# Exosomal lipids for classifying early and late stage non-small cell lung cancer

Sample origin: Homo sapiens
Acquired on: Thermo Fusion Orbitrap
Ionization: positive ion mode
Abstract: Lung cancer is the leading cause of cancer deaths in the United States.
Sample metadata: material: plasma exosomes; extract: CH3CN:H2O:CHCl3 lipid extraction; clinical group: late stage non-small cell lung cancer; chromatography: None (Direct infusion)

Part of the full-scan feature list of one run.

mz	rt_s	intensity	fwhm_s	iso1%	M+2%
815.700	57	4.0e4	54	-	-
226.141	74	6.2e4	54	-	-
906.760	74	5.9e4	32	78	-
611.184	74	5.2e4	81	-	-
214.180	74	5.1e4	48	-	-
551.381	74	4.7e4	43	-	-
877.805	79	5.6e5	135	-	-
900.801	79	3.8e5	92	-	-
881.757	79	1.3e5	59	-	-
352.321	79	6.3e4	129	-	-
299.314	79	6.0e4	43	-	-
359.204	79	5.5e4	135	-	-
280.263	79	5.5e4	38	-	-
522.597	79	5.3e4	92	-	-
362.330	79	4.9e4	32	-	-
429.089	79	4.8e4	97	-	-
854.729	79	4.8e4	38	-	-
855.741	79	4.7e4	32	-	-
540.535	79	4.7e4	118	-	-
795.609	79	4.5e4	54	-	-
687.442	84	5.0e4	48	-	-
785.653	84	4.8e4	54	-	-
789.620	84	4.6e4	48	-	-
651.866	90	7.4e4	70	-	-
515.891	90	7.3e4	70	-	-
560.872	90	5.2e4	48	-	-
340.394	95	4.1e5	32	-	-
312.362	95	5.7e4	43	-	-
368.425	100	3.0e6	38	28	-
376.298	100	5.9e5	113	-	-
895.715	100	3.1e5	124	66	-
893.699	100	2.1e5	118	57	-
353.209	100	1.2e5	75	-	-
921.731	100	1.1e5	118	57	-
919.715	100	9.6e4	118	52	-
869.700	100	9.2e4	124	-	-
173.449	100	8.4e4	48	-	-
867.684	100	7.4e4	135	-	-
200.237	100	6.3e4	92	-	-
396.456	100	6.1e4	32	-	-
572.834	100	6.0e4	43	-	-
917.699	100	5.8e4	59	-	-
697.611	100	5.4e4	92	-	-
712.551	100	4.9e4	59	-	-
1215.747	100	4.8e4	43	-	-
891.684	100	4.6e4	75	-	-
298.178	100	4.2e4	38	-	-
425.286	100	4.1e4	27	-	-
566.889	106	5.9e5	48	9	-
634.876	106	4.7e5	43	10	-
702.864	106	4.4e5	38	-	-
362.926	106	3.6e5	108	-	-
770.851	106	2.0e5	43	-	-
446.888	106	1.8e5	43	-	-
582.863	106	1.7e5	43	-	-
242.925	106	1.7e5	48	-	-
514.875	106	1.6e5	48	-	-
650.850	106	1.4e5	38	-	-
718.837	106	1.4e5	32	-	-
436.413	106	1.3e5	48	-	-
838.838	106	1.2e5	43	-	-
378.900	106	1.1e5	43	-	-
786.825	106	7.5e4	22	-	-
504.858	106	7.2e4	65	-	-
626.844	106	7.2e4	59	-	-
708.809	106	6.3e4	22	-	-
719.854	106	6.2e4	65	-	-
828.809	106	6.1e4	43	-	-
906.826	106	6.1e4	27	-	-
640.821	106	5.9e4	27	-	-
572.845	106	5.8e4	124	-	-
871.715	106	5.7e4	70	-	-
628.859	106	5.5e4	48	-	-
386.399	106	5.4e4	32	-	-
504.846	106	5.3e4	38	-	-
696.847	106	5.3e4	22	-	-
408.381	106	4.6e4	32	-	-
694.832	106	4.6e4	22	-	-
924.750	106	4.0e4	32	-	-
430.914	111	5.9e5	59	-	-
498.901	111	4.4e5	59	-	-
310.913	111	3.9e4	38	-	-
414.431	117	1.2e5	86	-	-
343.295	122	2.1e5	43	-	-
696.687	122	1.2e5	75	-	-
768.700	122	8.5e4	54	54	-
240.232	122	8.4e4	27	-	-
700.601	122	8.1e4	27	-	-
796.731	122	7.0e4	70	-	-
681.420	122	6.8e4	27	-	-
698.621	122	6.7e4	27	-	-
398.374	122	6.3e4	43	-	-
399.358	122	5.3e4	22	-	-
365.277	122	5.1e4	27	-	-
372.231	122	4.5e4	32	-	-
385.347	122	4.2e4	22	-	-
641.149	122	3.9e4	59	-	-
270.978	127	1.3e5	54	-	-
474.940	127	1.1e5	75	-	-
728.632	127	9.8e4	54	-	-
668.655	127	9.6e4	75	-	-
542.927	127	9.1e4	75	-	-
371.327	127	8.6e4	65	-	-
756.663	127	8.2e4	48	-	-
726.653	127	7.4e4	22	-	-
610.915	127	7.2e4	75	-	-
784.694	127	5.5e4	43	-	-
713.640	127	5.4e4	32	-	-
742.648	127	4.3e4	22	-	-
367.336	138	7.1e4	65	-	-
640.624	138	6.2e4	65	-	-
881.756	144	1.4e5	43	-	-
737.546	144	7.9e4	54	-	-
284.295	144	6.2e4	86	-	-
767.534	144	5.3e4	59	-	-
683.674	144	5.3e4	38	-	-
785.653	149	5.4e4	43	-	-
356.372	149	4.4e4	70	-	-
256.300	154	8.4e4	118	-	-
167.070	154	7.3e4	38	-	-
684.614	154	7.0e4	70	-	-
1591.168	154	6.3e4	38	-	-
217.106	154	6.1e4	92	-	-
185.117	154	5.3e4	129	-	-
354.337	154	5.1e4	86	-	-
786.601	160	9.3e5	81	-	-
272.295	160	7.6e5	75	15	-
900.801	160	4.2e5	48	-	-
694.496	160	1.1e5	59	-	-
330.300	160	1.0e5	118	-	-
692.480	160	7.6e4	97	-	-
776.599	160	7.6e4	54	-	-
518.317	160	7.3e4	92	-	-
275.162	160	7.2e4	43	-	-
855.741	160	6.8e4	48	-	-
762.592	160	6.2e4	129	-	-
274.274	160	5.9e4	108	-	-
824.769	160	5.7e4	48	-	-
203.107	160	5.6e4	59	-	-
297.206	160	5.6e4	38	-	-
768.707	160	5.5e4	59	-	-
738.733	160	5.5e4	54	-	-
1000.788	160	5.5e4	43	-	-
923.746	160	5.4e4	113	-	-
538.539	160	5.4e4	129	-	-
485.290	160	4.8e4	48	-	-
288.290	165	2.4e6	92	18	-
244.263	165	2.1e6	75	15	-
476.307	165	9.2e5	118	21	-
316.321	165	7.8e5	92	21	-
520.333	165	6.4e5	118	20	-
228.269	165	3.6e5	54	17	-
560.328	165	2.4e5	118	27	-
304.285	165	2.1e5	75	-	-
472.275	165	1.7e5	118	-	-
223.133	165	1.6e5	65	-	-
300.326	165	1.3e5	140	-	-
736.543	165	1.3e5	54	-	-
269.175	165	1.1e5	59	-	-
225.149	165	9.6e4	48	-	-
256.263	165	8.0e4	86	-	-
411.431	165	7.8e4	65	-	-
904.833	165	7.5e4	135	-	-
740.676	165	7.2e4	65	-	-
205.159	165	7.1e4	92	-	-
388.342	165	6.7e4	48	-	-
223.096	165	6.6e4	65	-	-
712.645	165	6.4e4	75	-	-
217.084	165	6.3e4	43	-	-
923.789	165	5.8e4	54	-	-
410.472	165	5.7e4	129	-	-
195.138	165	5.6e4	81	-	-
759.587	165	5.4e4	43	-	-
214.253	165	5.4e4	86	-	-
286.201	165	5.3e4	48	-	-
236.177	165	5.2e4	48	-	-
240.152	165	5.2e4	22	-	-
280.263	165	5.1e4	54	-	-
313.971	165	4.9e4	38	-	-
315.309	165	4.7e4	59	-	-
907.772	165	4.7e4	54	-	-
670.641	165	3.9e4	38	-	-
195.102	170	1.4e6	54	9	-
388.254	170	1.3e6	118	14	-
432.280	170	1.1e6	118	19	-
300.202	170	7.1e5	48	-	-
179.107	170	3.0e5	48	-	-
331.224	170	2.4e5	54	-	-
268.263	170	1.9e5	118	-	-
604.354	170	1.8e5	118	30	-
303.193	170	1.5e5	48	-	-
881.757	170	1.4e5	27	-	-
267.195	170	1.1e5	54	-	-
332.316	170	9.3e4	48	-	-
430.265	170	8.6e4	102	-	-
369.384	170	8.4e4	54	-	-
279.232	170	8.4e4	54	-	-
297.170	170	7.8e4	48	-	-
474.291	170	7.3e4	102	-	-
271.274	170	7.3e4	81	-	-
